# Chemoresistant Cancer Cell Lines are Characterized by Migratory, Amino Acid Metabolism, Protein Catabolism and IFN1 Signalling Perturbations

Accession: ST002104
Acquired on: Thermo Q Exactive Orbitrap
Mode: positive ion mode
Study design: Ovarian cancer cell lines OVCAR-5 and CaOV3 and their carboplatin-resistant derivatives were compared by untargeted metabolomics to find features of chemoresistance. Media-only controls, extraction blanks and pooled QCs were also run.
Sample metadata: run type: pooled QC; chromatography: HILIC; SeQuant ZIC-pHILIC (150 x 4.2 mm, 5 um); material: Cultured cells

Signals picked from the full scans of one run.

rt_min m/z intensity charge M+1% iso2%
14.20 86.0600 1.2e6 - - -
14.20 238.9145 8.9e5 - - -
14.22 1136.7370 1.8e6 - - -
14.22 154.0476 1.2e6 - - -
14.22 319.9035 1.0e6 - - -
14.22 563.8917 8.1e5 - - -
14.22 831.8105 8.0e5 - - -
14.23 282.1194 3.5e6 - - -
14.23 217.1295 1.9e6 - - -
14.23 1030.7736 1.8e6 - - -
14.23 114.0552 1.7e6 - - -
14.23 1052.7563 1.6e6 - - -
14.23 372.0105 1.2e6 - - -
14.23 141.1136 1.1e6 - - -
14.23 906.7740 9.3e5 - - -
14.23 633.8488 9.1e5 - - -
14.25 862.8106 2.3e6 - - -
14.25 362.7429 2.3e6 - - -
14.25 1114.7559 1.6e6 - - -
14.25 676.8093 1.6e6 - - -
14.25 486.8371 1.5e6 - - -
14.26 208.9384 2.1e6 - - -
14.26 216.0221 2.1e6 - - -
14.26 1220.7194 1.3e6 - - -
14.28 446.8454 5.2e6 - - -
14.28 778.8292 5.1e6 - - -
14.28 508.8465 2.3e6 - - -
14.28 281.9924 1.2e6 - - -
14.29 362.2411 4.5e6 - - -
14.29 235.0250 3.5e6 - - -
14.29 115.0506 1.6e6 - - -
14.31 424.8639 4.8e6 - - -
14.31 654.8287 3.2e6 - - -
14.31 738.8102 2.2e6 - - -
14.31 237.0229 1.9e6 - - -
14.33 325.9557 4.8e6 - - -
14.33 132.8466 3.6e6 - - -
14.33 414.8881 1.3e6 - - -
14.34 282.0050 4.0e6 - - -
14.34 129.9570 3.0e6 - - -
14.34 511.9678 1.6e6 - - -
14.34 365.9874 1.6e6 - - -
14.34 489.9873 1.1e6 - - -
14.36 622.9643 5.2e6 - - -
14.36 560.9632 3.2e6 - - -
14.36 131.3108 2.6e6 - - -
14.36 132.8502 2.4e6 - - -
14.36 573.9689 2.0e6 - - -
14.36 606.8239 1.4e6 - - -
14.36 477.3314 1.3e6 - - -
14.36 198.0224 1.1e6 - - -
14.36 690.8026 1.1e6 - - -
14.37 358.2446 4.3e6 - - -
14.37 344.0052 2.1e6 - - -
14.37 595.9473 1.9e6 - - -
14.37 460.8395 1.9e6 - - -
14.37 321.9975 1.9e6 - - -
14.37 343.1648 1.9e6 - - -
14.37 130.9579 1.9e6 - - -
14.37 703.4970 1.4e6 - - -
14.37 706.9451 1.3e6 - - -
14.39 285.1278 5.0e6 - - -
14.39 132.0513 3.0e6 - - -
14.39 438.8586 2.1e6 - - -
14.39 248.9959 1.9e6 - - -
14.39 272.8914 1.9e6 - - -
14.39 376.8577 1.8e6 - - -
14.40 309.0170 4.5e6 - - -
14.40 87.0790 3.8e6 - - -
14.40 500.8595 3.7e6 - - -
14.40 332.8686 3.0e6 - - -
14.40 534.9397 1.6e6 - - -
14.40 416.8768 1.4e6 - - -
14.40 356.8737 1.1e6 - - -
14.42 398.8407 3.0e6 - - -
14.42 294.8734 2.7e6 - - -
14.42 584.8413 2.0e6 - - -
14.42 522.8418 1.5e6 - - -
14.42 642.7990 1.0e6 - - -
14.42 547.9459 1.0e6 - - -
14.42 359.2474 9.9e5 - - -
14.43 225.0346 4.8e6 - - -
14.43 228.9015 3.5e6 - - -
14.43 233.9991 3.3e6 - - -
14.43 596.9396 3.2e6 - - -
14.43 332.8947 3.2e6 - - -
14.43 598.9366 1.7e6 - - -
14.43 546.8904 1.6e6 - - -
14.43 104.9926 1.6e6 - - -
14.43 282.9928 1.5e6 - - -
14.43 176.0296 1.4e6 - - -
14.43 334.8659 1.3e6 - - -
14.43 502.8561 1.3e6 - - -
14.43 194.1177 1.3e6 - - -
14.43 334.8914 1.2e6 - - -
14.43 146.1657 1.1e6 - - -
14.43 440.8575 9.1e5 - - -
14.45 188.9092 3.0e6 - - -
14.45 350.8347 2.7e6 - - -
14.45 233.9885 1.1e6 - - -
14.46 354.8767 3.0e6 - - -
14.46 570.9165 2.0e6 - - -
14.46 212.0176 1.8e6 - - -
14.46 352.8316 1.7e6 - - -
14.46 696.5370 1.2e6 - - -
14.46 456.8001 1.2e6 - - -
14.46 476.8325 1.1e6 - - -
14.46 654.8979 8.3e5 - - -
14.48 162.9513 3.5e6 - - -
14.48 222.9722 3.3e6 - - -
14.48 269.9934 2.7e6 - - -
14.48 572.9141 2.4e6 - - -
14.48 248.9124 2.3e6 - - -
14.48 173.0297 1.6e6 - - -
14.48 180.0869 1.6e6 - - -
14.48 499.0332 1.6e6 - - -
14.48 309.9860 1.5e6 - - -
14.48 204.0222 1.3e6 - - -
14.48 248.8647 1.2e6 - - -
14.49 151.0480 2.3e6 - - -
14.49 402.0508 1.8e6 - - -
14.49 205.0573 1.7e6 - - -
14.49 412.8350 1.0e6 - - -
14.49 353.9762 9.6e5 - - -
14.49 531.8935 8.0e5 - - -
14.51 159.9960 2.2e6 - - -
14.51 186.0114 2.0e6 - - -
14.51 340.9516 1.5e6 - - -
14.51 330.8501 1.4e6 - - -
14.51 402.9521 1.4e6 - - -
14.52 132.1148 4.3e6 - - -
14.52 132.1014 4.2e6 - - -
14.52 284.8631 3.3e6 - - -
14.52 200.0408 2.9e6 - - -
14.52 203.0156 1.5e6 - - -
14.52 448.8122 1.2e6 - - -
14.52 390.8278 1.1e6 - - -
14.52 385.9108 1.0e6 - - -
14.54 305.0694 2.3e6 - - -
14.54 474.8355 2.3e6 - - -
14.54 130.0635 1.5e6 - - -
14.54 396.2184 9.7e5 - - -
14.54 404.0478 9.4e5 - - -
14.55 110.0714 4.5e6 - - -
14.55 327.9521 2.6e6 - - -
14.55 280.0920 2.4e6 - - -
14.55 261.9805 2.0e6 - - -
14.55 460.0101 1.7e6 - - -
14.55 306.8711 1.7e6 - - -
14.55 301.9287 1.6e6 - - -
14.55 243.9697 1.6e6 - - -
14.55 397.8608 1.3e6 - - -
14.55 462.0063 1.2e6 - - -
14.55 464.3343 1.1e6 - - -
14.55 544.8930 1.0e6 - - -
14.55 410.7905 1.0e6 - - -
14.57 170.0926 4.6e6 - - -
14.57 281.9438 2.6e6 - - -
14.57 515.0766 1.8e6 - - -
14.57 312.1320 1.8e6 - - -
14.57 470.1435 1.5e6 - - -
14.57 396.0181 1.3e6 - - -
14.57 408.7932 1.3e6 - - -
14.57 116.0707 1.2e6 - - -
14.57 361.1830 1.1e6 - - -
14.57 309.1287 9.6e5 - - -
14.57 558.8164 9.0e5 - - -
14.58 279.9466 4.3e6 - - -
14.58 315.1426 4.1e6 - - -
14.58 395.2151 3.9e6 - - -
14.58 223.9851 3.1e6 - - -
14.58 184.1004 3.1e6 - - -
14.58 433.9922 2.7e6 - - -
14.58 339.9021 2.5e6 - - -
14.58 125.0761 1.8e6 - - -
14.58 303.9255 1.2e6 - - -
14.60 142.0477 2.5e6 - - -
14.60 337.9051 2.5e6 - - -
14.60 573.0349 1.6e6 - - -
14.60 363.0280 1.4e6 - - -
14.60 534.7909 1.2e6 - - -
14.60 347.0957 1.1e6 - - -
14.60 157.0741 1.0e6 - - -
14.61 132.1019 3.6e6 - - -
14.61 179.0484 3.0e6 - - -
14.61 491.9513 2.7e6 - - -
14.61 184.1433 2.6e6 - - -
14.61 630.9939 1.1e6 - - -
14.61 491.1568 1.0e6 - - -
14.61 575.9289 9.3e5 - - -
14.63 231.9700 1.5e6 - - -
14.63 233.0593 1.5e6 - - -
14.63 214.0913 1.5e6 - - -
14.63 455.8190 1.4e6 - - -
14.64 489.9543 3.8e6 - - -
14.64 98.9840 3.4e6 - - -
14.64 547.9125 2.0e6 - - -
14.64 94.0622 1.8e6 - - -
14.64 513.1385 1.6e6 - - -
14.64 605.8707 1.3e6 - - -
14.64 297.9419 1.2e6 - - -
14.64 123.9717 8.4e5 - - -
14.66 252.0776 3.0e6 - - -
14.66 174.0114 2.6e6 - - -
14.66 171.1126 1.1e6 - - -
14.66 390.8528 1.0e6 - - -
14.66 518.8692 1.0e6 - - -
14.66 92.0586 9.9e5 - - -
14.67 389.1209 2.0e6 - - -
14.67 194.1026 1.7e6 - - -
14.67 206.0238 1.7e6 - - -
14.67 229.1184 1.6e6 - - -
14.67 309.8920 1.6e6 - - -
14.67 349.8843 8.6e5 - - -
14.69 307.8944 1.8e6 - - -
14.69 193.9745 1.5e6 - - -
14.69 268.0294 1.2e6 - - -
14.69 609.8642 9.6e5 - - -
14.69 573.9357 8.2e5 - - -
14.70 98.9840 3.9e6 - - -
14.70 191.9772 3.8e6 - - -
14.70 146.9817 3.4e6 - - -
14.70 86.0965 3.0e6 - - -
14.70 549.9096 2.1e6 - - -
14.70 249.9359 2.0e6 - - -
14.70 401.9129 1.6e6 - - -
14.70 607.8672 1.5e6 - - -
14.70 386.8113 1.1e6 - - -
14.70 345.9502 1.1e6 - - -
14.70 366.8265 8.4e5 - - -
14.72 266.0108 2.2e6 - - -
14.72 343.9543 1.7e6 - - -
14.72 321.9713 1.5e6 - - -
14.72 342.8216 1.3e6 - - -
14.72 388.8085 1.3e6 - - -
14.72 364.8293 1.3e6 - - -
14.72 508.7680 1.1e6 - - -
14.72 338.8059 1.0e6 - - -
14.72 497.8441 1.0e6 - - -
14.72 365.8527 1.0e6 - - -
14.73 403.9097 1.9e6 - - -
14.73 381.9268 1.6e6 - - -
14.73 287.9931 1.5e6 - - -
14.73 470.1438 1.0e6 - - -
14.75 285.9954 4.5e6 - - -
14.75 368.1425 2.2e6 - - -
14.75 323.9683 1.0e6 - - -
14.75 364.7817 9.5e5 - - -
14.76 154.1003 1.8e6 - - -
14.76 425.8092 1.7e6 - - -
14.76 185.3426 1.6e6 - - -
14.76 367.8503 1.4e6 - - -
14.76 520.8665 1.2e6 - - -
14.76 427.8060 9.7e5 - - -
14.78 187.0808 1.4e6 - - -
14.78 344.8188 1.3e6 - - -
14.78 104.1071 9.5e5 - - -
14.79 379.9302 2.0e6 - - -
14.79 182.8173 1.6e6 - - -
14.79 450.8086 1.2e6 - - -
14.79 540.7022 1.1e6 - - -
14.79 482.7444 1.1e6 - - -
14.79 418.7468 9.1e5 - - -
14.81 184.0091 5.5e6 - - -
14.81 262.0506 4.7e6 - - -
14.81 184.1336 2.4e6 - - -
14.81 86.0964 2.4e6 - - -
14.81 477.3312 1.5e6 - - -
14.81 506.7708 1.0e6 - - -
14.81 156.0834 9.7e5 - - -
14.83 668.7178 1.6e6 - - -
14.83 486.6580 1.4e6 - - -
14.83 184.0321 1.1e6 - - -
14.84 765.5762 1.7e6 - - -
14.84 784.4371 1.7e6 - - -
14.84 703.4980 1.2e6 - - -
14.84 494.6464 1.1e6 - - -
14.84 471.3737 9.9e5 - - -
14.84 458.7162 9.7e5 - - -
14.86 242.0769 4.9e6 - - -
14.86 198.0977 4.4e6 - - -
14.86 612.7563 2.8e6 - - -
14.86 747.7523 1.1e6 - - -
14.86 745.7565 1.1e6 - - -
14.86 742.7977 9.9e5 - - -
14.86 756.6982 8.8e5 - - -
14.86 484.7415 8.5e5 - - -
14.86 480.7468 8.0e5 - - -
14.87 496.8404 5.0e6 - - -
14.87 267.0976 1.8e6 - - -
14.87 757.6622 1.8e6 - - -
14.87 670.7147 1.6e6 - - -
14.87 754.7021 1.4e6 - - -
14.87 556.7952 1.2e6 - - -
14.87 190.1184 9.5e5 - - -
14.87 478.7028 9.3e5 - - -
14.87 763.5793 8.0e5 - - -
14.89 380.9225 3.2e6 - - -
14.89 436.8838 3.2e6 - - -
14.89 552.8019 3.0e6 - - -
14.89 554.7981 2.7e6 - - -
14.89 213.0984 2.4e6 - - -
14.89 760.6224 1.9e6 - - -
14.89 770.5328 1.6e6 - - -
14.89 755.6651 1.4e6 - - -
14.89 759.6606 1.3e6 - - -
14.89 606.5688 1.3e6 - - -
14.89 786.4363 1.1e6 - - -
14.89 179.9329 1.0e6 - - -
14.89 396.7648 9.2e5 - - -
14.89 446.7675 8.9e5 - - -
14.90 769.5722 2.2e6 - - -
14.90 550.8046 2.0e6 - - -
14.90 600.7446 1.4e6 - - -
14.90 374.2363 1.2e6 - - -
14.90 340.8032 1.1e6 - - -
14.90 672.7122 1.1e6 - - -
14.92 184.1007 4.8e6 - - -
14.92 492.8457 4.4e6 - - -
14.92 184.0414 4.1e6 - - -
14.92 610.7594 2.5e6 - - -
14.92 752.7054 1.9e6 - - -
14.92 764.6162 1.6e6 - - -
14.92 499.0332 1.6e6 - - -
14.92 614.7532 1.4e6 - - -
14.92 744.7939 1.2e6 - - -
14.92 674.9038 1.1e6 - - -
14.92 618.9444 9.0e5 - - -
14.93 434.8871 2.7e6 - - -
14.93 263.0081 2.3e6 - - -
14.93 498.8372 1.8e6 - - -
14.93 110.0272 1.8e6 - - -
14.93 180.0871 1.7e6 - - -
14.93 322.9641 1.6e6 - - -
14.93 779.4822 1.5e6 - - -
14.93 352.1242 1.4e6 - - -
14.93 608.7632 1.4e6 - - -
14.93 749.7502 1.0e6 - - -
14.93 202.8569 9.6e5 - - -
14.93 781.4797 9.6e5 - - -
14.93 112.0872 9.3e5 - - -
14.95 147.0528 4.3e6 - - -
14.95 616.9469 1.9e6 - - -
14.95 368.9102 1.9e6 - - -
14.95 130.0305 1.8e6 - - -
14.95 598.7469 1.5e6 - - -
14.95 602.9379 1.4e6 - - -
14.95 750.7100 1.2e6 - - -
14.95 556.9927 1.1e6 - - -
14.95 776.5248 1.0e6 - - -
14.95 277.9782 9.9e5 - - -
14.96 261.0111 5.1e6 - - -
14.96 381.1031 4.4e6 - - -
14.96 130.0373 2.6e6 - - -
14.96 426.8687 2.4e6 - - -
14.96 542.7863 2.1e6 - - -
14.96 130.0663 2.1e6 - - -
14.96 371.1034 2.0e6 - - -
14.96 438.8815 1.9e6 - - -
14.96 489.0188 1.7e6 - - -
14.96 242.0013 1.3e6 - - -
14.96 614.9494 1.2e6 - - -
14.96 130.0907 1.2e6 - - -
14.96 136.0640 1.1e6 - - -
14.96 147.9831 1.1e6 - - -
14.96 299.9600 1.0e6 - - -
14.98 604.9346 2.3e6 - - -
14.98 544.9795 1.6e6 - - -
14.98 442.0126 1.5e6 - - -
14.98 213.0485 1.0e6 - - -
14.98 354.8762 8.5e5 - - -
14.99 422.8747 3.2e6 - - -
14.99 154.0875 3.1e6 - - -
14.99 480.8333 2.0e6 - - -
14.99 546.9765 1.6e6 - - -
14.99 131.0474 1.5e6 - - -
14.99 592.9228 1.5e6 - - -
14.99 606.9319 1.2e6 - - -
14.99 501.0302 1.2e6 - - -
14.99 558.9883 1.1e6 - - -
14.99 160.1331 1.0e6 - - -
14.99 486.8257 9.8e5 - - -
14.99 85.0479 9.1e5 - - -
15.01 151.0478 5.2e6 - - -
15.01 424.8717 3.7e6 - - -
15.01 220.0192 3.6e6 - - -
15.01 482.8306 3.6e6 - - -
15.01 429.0626 3.3e6 - - -
15.01 417.0500 2.7e6 - - -
15.01 372.0874 2.7e6 - - -
15.01 487.0209 2.6e6 - - -
15.01 475.0090 2.2e6 - - -
15.01 213.0222 2.0e6 - - -
15.01 615.8880 1.2e6 - - -
15.01 431.0597 1.1e6 - - -
15.01 532.9663 9.9e5 - - -
15.01 170.0554 8.5e5 - - -
15.01 602.7413 8.2e5 - - -
15.02 250.9963 4.3e6 - - -
15.02 445.8407 4.1e6 - - -
